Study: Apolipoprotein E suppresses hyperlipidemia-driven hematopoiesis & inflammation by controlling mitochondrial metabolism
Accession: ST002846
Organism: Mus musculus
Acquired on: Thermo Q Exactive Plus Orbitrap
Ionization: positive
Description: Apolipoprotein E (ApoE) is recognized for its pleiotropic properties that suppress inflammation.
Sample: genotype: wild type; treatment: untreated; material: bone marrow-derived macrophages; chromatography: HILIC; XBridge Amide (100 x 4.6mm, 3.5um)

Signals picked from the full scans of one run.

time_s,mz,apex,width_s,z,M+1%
198,296.207,1.2e6,10,-,-
198,282.228,1.1e6,10,-,-
198,324.238,1.1e6,12,-,-
198,442.337,9.2e5,8,-,-
198,216.123,6.0e5,8,-,-
198,243.159,5.5e5,12,-,-
198,207.174,5.0e5,10,-,-
198,260.186,4.9e5,22,-,-
198,273.110,4.8e5,8,-,-
198,345.167,4.6e5,8,-,-
198,123.080,4.3e5,30,-,-
198,197.154,4.3e5,10,-,-
198,463.266,4.2e5,8,-,-
198,239.164,2.9e5,20,-,-
198,495.341,2.8e5,10,-,-
198,353.136,1.9e5,12,-,-
200,288.181,8.0e5,10,-,-
200,329.194,4.6e5,8,-,-
200,273.206,3.9e5,15,-,-
200,213.112,3.9e5,12,-,-
200,303.157,3.7e5,10,-,-
200,272.149,3.3e5,10,-,-
200,309.110,3.1e5,8,-,-
200,281.115,2.4e5,7,-,-
200,283.118,2.4e5,18,-,-
200,301.177,2.2e5,12,-,-
200,112.896,2.2e5,15,-,-
200,223.169,2.0e5,13,-,-
200,275.185,1.9e5,13,-,-
200,257.135,1.8e5,7,-,-
200,313.141,1.7e5,8,-,-
200,104.992,1.7e5,17,-,-
200,297.168,1.7e5,8,-,-
200,267.159,1.6e5,12,-,-
200,137.133,1.5e5,10,-,-
202,384.295,1.5e6,8,-,-
202,275.089,1.4e6,8,-,-
202,420.201,1.3e6,12,1,23
202,389.251,1.1e6,8,1,18
202,242.175,1.0e6,10,-,-
202,263.222,9.2e5,10,-,-
202,265.201,8.5e5,13,-,-
202,204.138,6.8e5,7,-,-
202,298.222,6.3e5,7,-,-
202,441.131,6.1e5,13,-,-
202,246.170,4.1e5,13,-,-
202,292.212,3.9e5,12,-,-
202,403.174,3.8e5,23,-,-
202,259.116,3.6e5,7,-,-
202,225.149,3.6e5,10,-,-
202,325.177,3.0e5,12,-,-
202,287.184,2.9e5,17,-,-
202,183.138,2.8e5,8,-,-
202,306.191,2.8e5,13,-,-
202,301.162,2.6e5,13,-,-
202,221.139,2.4e5,7,-,-
202,390.285,1.9e5,7,-,-
202,206.078,1.7e5,18,-,-
202,327.120,1.7e5,10,-,-
202,97.065,1.6e5,12,-,-
202,303.216,1.6e5,15,-,-
202,121.101,1.5e5,13,-,-
202,295.189,1.4e5,13,-,-
202,153.091,1.4e5,12,-,-
202,372.311,1.4e5,8,-,-
202,201.149,1.3e5,8,-,-
202,311.162,1.3e5,7,-,-
203,212.165,1.3e6,10,-,-
203,229.142,9.5e5,7,-,-
203,231.159,9.0e5,8,-,-
203,340.233,8.1e5,10,-,-
203,200.165,8.1e5,10,-,-
203,208.170,7.9e5,7,-,-
203,361.162,5.1e5,8,-,-
203,151.097,4.0e5,8,-,-
203,238.165,3.9e5,8,-,-
203,345.188,3.8e5,10,-,-
203,319.248,3.5e5,13,-,-
203,358.277,3.5e5,8,-,-
203,300.228,3.0e5,10,-,-
203,202.144,2.9e5,12,-,-
203,260.149,2.6e5,12,-,-
203,231.123,2.4e5,7,-,-
203,248.149,2.4e5,7,-,-
203,280.131,2.2e5,7,-,-
203,295.094,2.2e5,13,-,-
203,238.121,2.1e5,7,-,-
203,305.196,1.7e5,10,-,-
203,133.086,1.6e5,7,-,-
203,297.146,1.4e5,10,-,-
203,355.152,1.4e5,10,-,-
203,399.178,1.4e5,12,-,-
203,325.199,1.3e5,8,-,-
205,356.263,4.5e5,15,-,-
205,278.196,4.3e5,13,-,-
205,373.295,4.0e5,17,-,-
205,323.206,3.8e5,8,-,-
205,259.191,3.2e5,17,-,-
205,211.133,2.6e5,12,-,-
205,472.348,2.6e5,7,-,-
